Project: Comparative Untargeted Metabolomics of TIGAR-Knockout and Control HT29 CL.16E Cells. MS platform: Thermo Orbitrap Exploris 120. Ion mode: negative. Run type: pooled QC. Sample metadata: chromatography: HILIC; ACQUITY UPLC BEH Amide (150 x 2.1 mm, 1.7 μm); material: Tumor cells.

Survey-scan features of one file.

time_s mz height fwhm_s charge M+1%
470 825.3934 7.3e5 9 - -
470 971.3346 6.8e5 7 - -
470 732.4255 6.8e5 9 - -
470 964.6826 6.7e5 8 - -
470 648.1174 4.6e5 3 - -
470 967.1770 4.4e5 3 - -
470 886.6964 4.2e5 7 - -
470 680.7821 4.1e5 11 - -
470 866.0406 3.8e5 11 - -
470 826.2312 3.6e5 9 - -
470 901.0268 3.5e5 9 3 123
470 795.3983 2.9e5 14 - -
470 634.2953 2.3e5 9 - -
470 469.8575 1.7e5 4 - -
471 719.4288 4.3e5 8 - -
471 909.3670 4.3e5 6 - -
471 1014.9963 3.4e5 9 - -
471 1036.9872 3.3e5 8 - -
471 755.7520 2.5e5 7 - -
471 690.2743 2.4e5 2 - -
471 796.2394 2.2e5 3 - -
471 1005.1705 1.8e5 2 - -
471 930.1961 6.9e5 6 - -
471 586.8168 5.9e5 10 - -
471 923.3609 5.7e5 7 - -
471 661.7724 4.0e5 15 - -
471 699.2745 3.2e5 5 - -
471 858.0422 3.1e5 2 - -
471 1037.3225 2.8e5 5 - -
471 918.0308 2.7e5 6 - -
471 847.3863 2.6e5 8 - -
471 702.7638 2.5e5 4 - -
471 816.2350 2.4e5 2 - -
471 743.2573 2.3e5 8 - -
471 838.3900 7.2e5 8 3 82
471 877.2134 6.3e5 5 - -
471 874.0454 6.1e5 7 - -
471 1016.1629 4.9e5 5 - -
471 1019.9863 4.4e5 14 - -
471 916.0331 3.9e5 9 - -
